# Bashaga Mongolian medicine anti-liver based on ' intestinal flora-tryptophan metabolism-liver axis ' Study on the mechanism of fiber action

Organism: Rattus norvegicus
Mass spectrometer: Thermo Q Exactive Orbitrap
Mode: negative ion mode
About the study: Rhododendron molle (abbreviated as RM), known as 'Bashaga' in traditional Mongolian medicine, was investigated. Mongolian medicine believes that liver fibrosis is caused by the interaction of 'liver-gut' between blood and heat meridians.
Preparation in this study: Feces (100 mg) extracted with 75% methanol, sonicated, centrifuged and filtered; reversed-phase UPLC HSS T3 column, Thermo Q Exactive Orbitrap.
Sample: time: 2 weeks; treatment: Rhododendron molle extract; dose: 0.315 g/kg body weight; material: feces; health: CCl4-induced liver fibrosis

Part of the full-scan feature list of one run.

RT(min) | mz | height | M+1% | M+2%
1.78 | 288.9881 | 3.2e5 | - | -
1.78 | 217.0824 | 2.9e5 | - | -
1.78 | 220.0393 | 2.8e5 | - | -
1.78 | 445.1310 | 2.6e5 | 16 | -
1.78 | 223.1083 | 2.6e5 | - | -
1.78 | 171.0402 | 2.6e5 | - | -
1.78 | 311.0984 | 2.2e5 | - | -
1.78 | 503.1618 | 2.1e5 | 19 | -
1.78 | 243.0984 | 1.7e5 | - | -
1.78 | 283.1033 | 1.7e5 | - | -
1.78 | 566.1568 | 1.6e5 | 22 | -
1.78 | 196.0721 | 1.5e5 | - | -
1.78 | 244.0936 | 1.3e5 | - | -
1.78 | 139.0502 | 1.3e5 | - | -
1.78 | 318.1304 | 1.3e5 | - | -
1.78 | 200.0670 | 1.3e5 | - | -
1.78 | 282.0287 | 1.3e5 | - | -
1.78 | 665.2137 | 1.1e5 | - | -
1.78 | 301.1040 | 1.1e5 | - | -
1.78 | 176.0556 | 9.6e4 | - | -
1.78 | 174.0763 | 9.2e4 | - | -
1.78 | 209.0660 | 9.0e4 | - | -
1.78 | 305.1353 | 8.9e4 | - | -
1.78 | 299.1359 | 8.9e4 | - | -
1.78 | 414.1364 | 8.6e4 | - | -
1.78 | 379.1357 | 8.5e4 | - | -
1.78 | 230.0777 | 8.5e4 | - | -
1.78 | 486.1578 | 8.2e4 | - | -
1.78 | 188.0920 | 7.8e4 | - | -
1.78 | 231.0982 | 7.6e4 | - | -
1.78 | 519.1565 | 7.6e4 | - | -
1.78 | 264.1451 | 7.5e4 | - | -
1.78 | 435.1982 | 7.4e4 | - | -
1.78 | 268.0497 | 7.0e4 | - | -
1.78 | 253.0929 | 7.0e4 | - | -
1.78 | 218.0665 | 6.9e4 | - | -
1.78 | 428.1533 | 6.9e4 | - | -
1.78 | 237.0610 | 6.8e4 | - | -
1.78 | 201.0874 | 6.4e4 | - | -
1.78 | 129.9351 | 6.3e4 | - | -
1.78 | 105.0180 | 6.2e4 | - | -
1.78 | 321.1301 | 6.2e4 | - | -
1.78 | 143.0451 | 5.8e4 | - | -
1.78 | 333.1304 | 5.6e4 | - | -
1.78 | 222.0978 | 5.5e4 | - | -
1.78 | 250.0390 | 5.5e4 | - | -
1.78 | 171.0514 | 5.1e4 | - | -
1.78 | 278.0449 | 5.0e4 | - | -
1.78 | 164.0013 | 5.0e4 | - | -
1.78 | 262.0567 | 4.7e4 | - | -
1.78 | 343.9947 | 4.5e4 | - | -
1.78 | 215.0668 | 4.1e4 | - | -
1.78 | 335.1460 | 4.0e4 | - | -
1.78 | 327.1303 | 3.9e4 | - | -
1.78 | 262.0931 | 3.9e4 | - | -
1.78 | 248.1137 | 3.7e4 | - | -
1.78 | 140.0342 | 3.6e4 | - | -
1.78 | 327.0935 | 3.6e4 | - | -
1.78 | 827.2646 | 3.3e4 | - | -
1.78 | 272.1095 | 3.2e4 | - | -
1.81 | 306.1126 | 9.5e4 | - | -
1.81 | 251.0770 | 9.5e4 | - | -
1.81 | 327.9321 | 7.4e4 | - | -
1.81 | 536.1473 | 6.1e4 | - | -
1.81 | 338.1096 | 3.9e4 | - | -
1.81 | 270.9663 | 3.2e4 | - | -
1.85 | 214.8794 | 4.0e5 | - | -
1.85 | 146.9648 | 3.1e5 | - | -
1.85 | 168.8860 | 1.4e5 | - | -
1.85 | 186.8967 | 1.1e5 | - | -
1.85 | 216.8760 | 1.0e5 | - | -
1.85 | 170.8831 | 5.0e4 | - | -
1.85 | 175.9678 | 3.2e4 | - | -
1.88 | 209.9484 | 4.4e5 | 14 | 14
1.88 | 195.9053 | 3.0e5 | - | -
1.88 | 187.8601 | 1.8e5 | - | -
1.88 | 191.9455 | 1.2e5 | - | -
1.88 | 192.9581 | 3.9e4 | - | -
1.92 | 157.8999 | 4.8e5 | - | -
1.92 | 220.8136 | 2.9e5 | - | -
1.92 | 218.8166 | 2.7e5 | - | -
1.92 | 176.8739 | 2.5e5 | - | -
1.92 | 245.8358 | 1.9e5 | - | -
1.92 | 160.8409 | 1.7e5 | - | -
1.92 | 199.8805 | 1.7e5 | - | -
1.92 | 237.8859 | 1.5e5 | - | -
1.92 | 142.9127 | 1.5e5 | - | -
1.92 | 186.9027 | 1.4e5 | - | -
1.92 | 247.8329 | 1.2e5 | - | -
1.92 | 222.8106 | 9.9e4 | - | -
1.92 | 210.8667 | 9.2e4 | - | -
1.92 | 183.8474 | 9.1e4 | - | -
1.92 | 178.8710 | 8.8e4 | - | -
1.92 | 155.8731 | 8.8e4 | - | -
1.92 | 208.9358 | 6.9e4 | - | -
1.92 | 158.9001 | 5.1e4 | - | -
1.92 | 200.8802 | 3.6e4 | - | -
1.92 | 115.9017 | 3.4e4 | - | -
1.96 | 174.9552 | 2.6e5 | - | -
1.96 | 162.8380 | 1.7e5 | - | -
1.96 | 239.8863 | 1.3e5 | - | -
1.96 | 272.8550 | 1.2e5 | - | -
1.96 | 228.8455 | 8.6e4 | - | -
1.96 | 241.8820 | 8.3e4 | - | -
1.96 | 200.8503 | 8.3e4 | - | -
1.96 | 227.8696 | 6.6e4 | - | -
1.96 | 202.8473 | 6.5e4 | - | -
1.96 | 230.8426 | 6.5e4 | - | -
1.96 | 148.8784 | 5.1e4 | - | -
1.96 | 254.8887 | 4.4e4 | - | -
1.96 | 210.8792 | 3.9e4 | - | -
1.96 | 299.8739 | 3.9e4 | - | -
1.96 | 274.8521 | 3.5e4 | - | -
1.99 | 225.9261 | 1.6e5 | - | -
1.99 | 207.9180 | 1.6e5 | - | -
1.99 | 163.9278 | 1.4e5 | - | -
1.99 | 224.9083 | 1.1e5 | - | -
1.99 | 213.9160 | 8.8e4 | - | -
1.99 | 244.8965 | 6.9e4 | - | -
1.99 | 198.9357 | 6.6e4 | - | -
1.99 | 146.9603 | 6.1e4 | - | -
1.99 | 278.8411 | 6.0e4 | - | -
1.99 | 233.8555 | 5.9e4 | - | -
1.99 | 197.8890 | 5.5e4 | - | -
1.99 | 326.8463 | 4.8e4 | - | -
1.99 | 192.9280 | 4.6e4 | - | -
1.99 | 214.8918 | 4.5e4 | - | -
1.99 | 336.8585 | 4.1e4 | - | -
1.99 | 183.9123 | 3.5e4 | - | -
1.99 | 280.8682 | 3.4e4 | - | -
1.99 | 295.8430 | 3.3e4 | - | -
1.99 | 297.8272 | 3.1e4 | - | -
2.02 | 190.9276 | 3.6e5 | - | -
2.02 | 276.8676 | 3.3e5 | - | -
2.02 | 231.8823 | 1.6e5 | - | -
2.02 | 224.9208 | 1.2e5 | - | -
2.02 | 278.8646 | 1.1e5 | - | -
2.02 | 187.9410 | 9.3e4 | - | -
2.02 | 324.8459 | 8.6e4 | - | -
2.02 | 303.8866 | 8.6e4 | - | -
2.02 | 234.8554 | 8.2e4 | - | -
2.02 | 196.8844 | 7.9e4 | - | -
2.02 | 286.8964 | 7.8e4 | - | -
2.02 | 205.8603 | 7.8e4 | - | -
2.02 | 278.8531 | 7.5e4 | - | -
2.02 | 189.8653 | 7.2e4 | - | -
2.02 | 241.9111 | 7.0e4 | - | -
2.02 | 182.9185 | 6.4e4 | - | -
2.02 | 187.8497 | 6.0e4 | - | -
2.02 | 205.9149 | 5.9e4 | - | -
2.02 | 163.9126 | 5.4e4 | - | -
2.02 | 209.8331 | 5.4e4 | - | -
2.02 | 235.8435 | 5.3e4 | - | -
2.02 | 230.8741 | 5.1e4 | - | -
2.02 | 249.8916 | 4.8e4 | - | -
2.02 | 197.9016 | 4.7e4 | - | -
2.02 | 172.8625 | 4.4e4 | - | -
2.02 | 174.8630 | 3.9e4 | - | -
2.02 | 178.9150 | 3.6e4 | - | -
2.02 | 308.8635 | 3.5e4 | - | -
2.02 | 268.9196 | 3.4e4 | - | -
2.02 | 250.8456 | 3.4e4 | - | -
2.02 | 369.8431 | 3.3e4 | - | -
2.02 | 251.8218 | 3.2e4 | - | -
2.06 | 205.8390 | 1.7e5 | - | -
2.06 | 258.9015 | 9.4e4 | - | -
2.06 | 104.9267 | 6.6e4 | - | -
2.06 | 218.8759 | 6.0e4 | - | -
2.06 | 189.8504 | 4.9e4 | - | -
2.06 | 259.8351 | 4.7e4 | - | -
2.06 | 161.8488 | 4.5e4 | - | -
2.06 | 263.8660 | 4.4e4 | - | -
2.06 | 179.8409 | 4.4e4 | - | -
2.06 | 291.8835 | 4.3e4 | - | -
2.06 | 197.9056 | 4.0e4 | - | -
2.06 | 218.8527 | 3.8e4 | - | -
2.06 | 209.9183 | 3.3e4 | - | -
2.06 | 233.8431 | 3.1e4 | - | -
2.09 | 207.8361 | 1.6e5 | - | -
2.09 | 102.9474 | 1.3e5 | - | -
2.09 | 215.8680 | 8.4e4 | - | -
2.09 | 226.9087 | 7.3e4 | - | -
2.09 | 309.8560 | 6.2e4 | - | -
2.09 | 188.9120 | 5.3e4 | - | -
2.09 | 163.8459 | 4.8e4 | - | -
2.09 | 163.9403 | 4.7e4 | - | -
2.09 | 177.8438 | 4.4e4 | - | -
2.09 | 217.8651 | 3.9e4 | - | -
2.09 | 257.8562 | 3.8e4 | - | -
2.09 | 246.8861 | 3.4e4 | - | -
2.09 | 118.9973 | 3.1e4 | - | -
2.13 | 307.8558 | 2.1e5 | - | -
2.13 | 133.0130 | 1.9e5 | - | -
2.13 | 216.8803 | 1.1e5 | - | -
2.13 | 253.8426 | 6.1e4 | - | -
2.13 | 269.9063 | 6.0e4 | - | -
2.13 | 261.8748 | 5.4e4 | - | -
2.13 | 148.9177 | 4.6e4 | - | -
2.13 | 225.8968 | 4.6e4 | - | -
2.13 | 142.8748 | 3.9e4 | - | -
2.13 | 246.8637 | 3.8e4 | - | -
2.16 | 259.8775 | 1.6e5 | - | -
2.16 | 203.8448 | 8.8e4 | - | -
2.16 | 127.8690 | 8.5e4 | - | -
2.16 | 362.8753 | 5.3e4 | - | -
2.16 | 233.8793 | 5.0e4 | - | -
2.16 | 116.9229 | 4.9e4 | - | -
2.16 | 144.9421 | 4.3e4 | - | -
2.16 | 196.9256 | 4.3e4 | - | -
2.16 | 316.7784 | 4.2e4 | - | -
2.16 | 187.8728 | 4.1e4 | - | -
2.16 | 248.9215 | 3.4e4 | - | -
2.16 | 153.0216 | 3.4e4 | - | -
2.19 | 251.8456 | 3.7e5 | - | -
2.19 | 210.0878 | 2.1e5 | - | -
2.19 | 231.9312 | 1.1e5 | - | -
2.19 | 232.8583 | 1.1e5 | - | -
2.19 | 203.8552 | 1.0e5 | - | -
2.19 | 163.8964 | 7.9e4 | - | -
2.19 | 194.9961 | 6.4e4 | - | -
2.19 | 205.8524 | 6.1e4 | - | -
2.19 | 242.8871 | 5.9e4 | - | -
2.19 | 320.8861 | 4.6e4 | - | -
2.19 | 244.9626 | 4.3e4 | - | -
2.19 | 214.8587 | 3.4e4 | - | -
2.23 | 224.8264 | 5.4e5 | - | -
2.23 | 249.8486 | 5.3e5 | - | -
2.23 | 176.8360 | 2.1e5 | - | -
2.23 | 178.8331 | 1.9e5 | - | -
2.23 | 204.8630 | 9.0e4 | - | -
2.23 | 324.9486 | 8.1e4 | - | -
2.23 | 290.9683 | 7.2e4 | - | -
2.23 | 272.9078 | 7.0e4 | - | -
2.23 | 217.8535 | 6.7e4 | - | -
2.23 | 180.8301 | 5.8e4 | - | -
2.23 | 288.9526 | 5.1e4 | - | -
2.23 | 262.9607 | 4.5e4 | - | -
2.23 | 231.0231 | 3.3e4 | - | -
2.23 | 299.9265 | 3.1e4 | - | -
2.27 | 245.9707 | 2.6e5 | 8 | -
2.27 | 226.8235 | 1.7e5 | - | -
2.27 | 270.9107 | 1.2e5 | - | -
2.27 | 217.0825 | 8.7e4 | - | -
2.27 | 228.9680 | 8.1e4 | - | -
2.27 | 297.9295 | 7.5e4 | - | -
2.27 | 307.9584 | 3.4e4 | - | -
2.27 | 247.8534 | 3.3e4 | - | -
2.27 | 207.0504 | 3.2e4 | - | -
2.30 | 188.8575 | 7.4e4 | - | -
2.30 | 116.0341 | 6.0e4 | - | -
2.30 | 218.0116 | 5.4e4 | - | -
2.30 | 332.9125 | 4.2e4 | - | -
2.30 | 206.1027 | 4.2e4 | - | -
2.33 | 262.0019 | 4.7e5 | 6 | 11
2.33 | 122.8929 | 3.6e5 | - | -
2.33 | 216.8531 | 3.4e5 | - | -
2.33 | 103.9189 | 2.5e5 | - | -
2.33 | 240.9017 | 2.1e5 | - | -
2.33 | 278.9920 | 1.7e5 | - | -
2.33 | 260.9940 | 1.2e5 | - | -
2.33 | 124.8900 | 1.2e5 | - | -
2.33 | 215.9960 | 1.1e5 | - | -
2.33 | 297.9825 | 1.1e5 | - | -
2.33 | 315.9216 | 7.9e4 | - | -
2.33 | 294.9742 | 7.9e4 | - | -
2.33 | 267.9556 | 7.1e4 | - | -
2.33 | 206.8602 | 6.8e4 | - | -
2.33 | 159.8590 | 6.0e4 | - | -
2.33 | 322.1142 | 6.0e4 | - | -
2.33 | 149.9120 | 5.9e4 | - | -
2.33 | 335.0759 | 5.8e4 | - | -
2.33 | 277.9841 | 5.7e4 | - | -
2.33 | 299.9780 | 5.6e4 | - | -
2.33 | 240.9362 | 5.6e4 | - | -
2.33 | 217.9964 | 5.4e4 | - | -
2.33 | 213.8825 | 5.3e4 | - | -
2.33 | 304.9838 | 4.8e4 | - | -
2.33 | 378.9293 | 4.7e4 | - | -
2.33 | 179.9102 | 4.6e4 | - | -
2.33 | 198.9935 | 4.5e4 | - | -
2.33 | 180.9180 | 4.5e4 | - | -
2.33 | 250.9844 | 4.4e4 | - | -
2.33 | 332.9240 | 4.3e4 | - | -
2.33 | 251.9729 | 4.2e4 | - | -
2.33 | 172.0057 | 4.2e4 | - | -
2.33 | 106.9424 | 4.2e4 | - | -
2.33 | 280.9922 | 4.1e4 | - | -
2.33 | 332.0674 | 4.0e4 | - | -
2.33 | 112.9843 | 4.0e4 | - | -
2.33 | 295.9821 | 3.7e4 | - | -
2.33 | 229.9154 | 3.6e4 | - | -
2.33 | 207.8316 | 3.6e4 | - | -
2.33 | 303.0050 | 3.6e4 | - | -
2.33 | 289.9274 | 3.5e4 | - | -
2.33 | 220.8339 | 3.5e4 | - | -
2.33 | 333.0757 | 3.4e4 | - | -
2.33 | 116.9238 | 3.3e4 | - | -
2.33 | 116.0705 | 3.3e4 | - | -
2.33 | 260.0065 | 3.3e4 | - | -
2.33 | 349.9146 | 3.2e4 | - | -
2.36 | 161.9126 | 4.7e5 | - | -
2.36 | 173.9252 | 1.0e5 | - | -
2.36 | 234.0070 | 5.2e4 | - | -
2.36 | 162.9128 | 5.1e4 | - | -
2.36 | 182.0449 | 4.8e4 | - | -
2.36 | 117.9179 | 4.7e4 | - | -
2.36 | 172.0606 | 3.3e4 | - | -
2.40 | 335.1460 | 8.0e4 | - | -
2.40 | 355.9752 | 6.6e4 | - | -
2.40 | 177.4832 | 4.9e4 | - | -
2.40 | 151.0059 | 3.7e4 | - | -
2.40 | 238.0023 | 3.6e4 | - | -
2.44 | 236.0231 | 4.5e5 | 6 | -
2.44 | 202.0285 | 4.4e5 | - | -
2.44 | 188.0015 | 4.2e5 | - | -
2.44 | 163.0602 | 3.2e5 | - | -
2.44 | 187.1080 | 2.5e5 | - | -
2.44 | 227.9364 | 2.4e5 | - | -
2.44 | 233.9721 | 1.9e5 | - | -
2.44 | 187.0716 | 1.9e5 | - | -
2.44 | 184.0720 | 1.8e5 | - | -
2.44 | 218.1029 | 1.6e5 | - | -
2.44 | 288.1202 | 1.5e5 | - | -
2.44 | 140.0818 | 1.4e5 | - | -
2.44 | 101.0231 | 1.2e5 | - | -
2.44 | 209.0119 | 1.2e5 | - | -
2.44 | 306.1128 | 1.2e5 | - | -
2.44 | 217.1189 | 9.3e4 | - | -
2.44 | 163.0061 | 8.9e4 | - | -
2.44 | 198.0877 | 8.9e4 | - | -
2.44 | 624.7180 | 8.8e4 | 63 | -
2.44 | 204.0871 | 8.6e4 | - | -
2.44 | 244.9391 | 8.2e4 | - | -
2.44 | 351.0024 | 8.1e4 | - | -
2.44 | 200.9489 | 8.0e4 | - | -
2.44 | 250.0389 | 7.3e4 | - | -
2.44 | 153.0295 | 7.0e4 | - | -
2.44 | 319.1146 | 6.7e4 | - | -
2.44 | 208.0279 | 6.4e4 | - | -
2.44 | 318.1306 | 6.1e4 | - | -
2.44 | 536.1468 | 6.1e4 | - | -
2.44 | 228.0621 | 6.0e4 | - | -
2.44 | 178.0171 | 5.9e4 | - | -
2.44 | 312.0548 | 5.9e4 | - | -
2.44 | 770.3194 | 5.7e4 | - | -
2.44 | 231.0983 | 5.5e4 | - | -
2.44 | 665.2141 | 5.5e4 | - | -
2.44 | 264.1452 | 5.5e4 | - | -
2.44 | 165.0217 | 5.1e4 | - | -
2.44 | 354.1152 | 5.1e4 | - | -
2.44 | 261.9291 | 4.8e4 | - | -
2.44 | 277.0387 | 4.6e4 | - | -
2.44 | 139.0501 | 4.5e4 | - | -
2.44 | 223.0819 | 4.1e4 | - | -
2.44 | 160.0605 | 3.8e4 | - | -
2.44 | 200.9968 | 3.7e4 | - | -
2.44 | 195.0327 | 3.3e4 | - | -
2.44 | 311.0985 | 3.2e4 | - | -
2.44 | 244.1300 | 3.2e4 | - | -
2.44 | 267.0179 | 3.1e4 | - | -
2.47 | 331.0341 | 5.4e5 | - | -
2.47 | 399.1144 | 4.4e5 | 16 | -
2.47 | 243.0620 | 4.2e5 | - | -
2.47 | 245.0776 | 2.0e5 | - | -
2.47 | 262.1295 | 1.2e5 | - | -
2.47 | 225.0911 | 1.2e5 | - | -
2.47 | 305.1354 | 1.1e5 | - | -
2.47 | 171.9460 | 1.1e5 | - | -
2.47 | 150.0410 | 9.0e4 | - | -
2.47 | 305.0812 | 8.3e4 | - | -
2.47 | 243.0000 | 8.0e4 | - | -
2.47 | 473.1510 | 6.9e4 | - | -
2.47 | 283.9979 | 6.8e4 | - | -
2.47 | 635.2035 | 6.7e4 | 31 | -
2.47 | 185.0447 | 5.7e4 | - | -
2.47 | 172.0970 | 5.7e4 | - | -
2.47 | 309.0398 | 5.7e4 | - | -
2.47 | 250.0024 | 5.4e4 | - | -
2.47 | 519.1565 | 5.2e4 | - | -
2.47 | 252.9464 | 3.9e4 | - | -
2.47 | 388.0457 | 3.8e4 | - | -
2.47 | 681.2088 | 3.7e4 | - | -
2.47 | 261.1455 | 3.5e4 | - | -
2.47 | 172.9536 | 3.3e4 | - | -
2.47 | 698.1992 | 3.3e4 | - | -
2.47 | 351.1154 | 3.1e4 | - | -
2.47 | 481.2034 | 3.1e4 | - | -
2.51 | 188.9484 | 5.4e4 | - | -
2.51 | 244.1188 | 4.1e4 | - | -
2.51 | 233.9465 | 3.5e4 | - | -
2.54 | 280.1037 | 1.3e5 | - | -
2.54 | 205.0282 | 6.4e4 | - | -
2.54 | 190.0713 | 5.7e4 | - | -
2.54 | 281.1255 | 3.6e4 | - | -
2.58 | 174.0399 | 4.9e5 | 7 | -
2.58 | 221.9494 | 2.1e5 | - | -
2.58 | 275.1248 | 2.1e5 | - | -
2.58 | 175.0715 | 1.6e5 | - | -
2.58 | 153.8675 | 1.6e5 | - | -
2.58 | 148.0427 | 1.2e5 | - | -
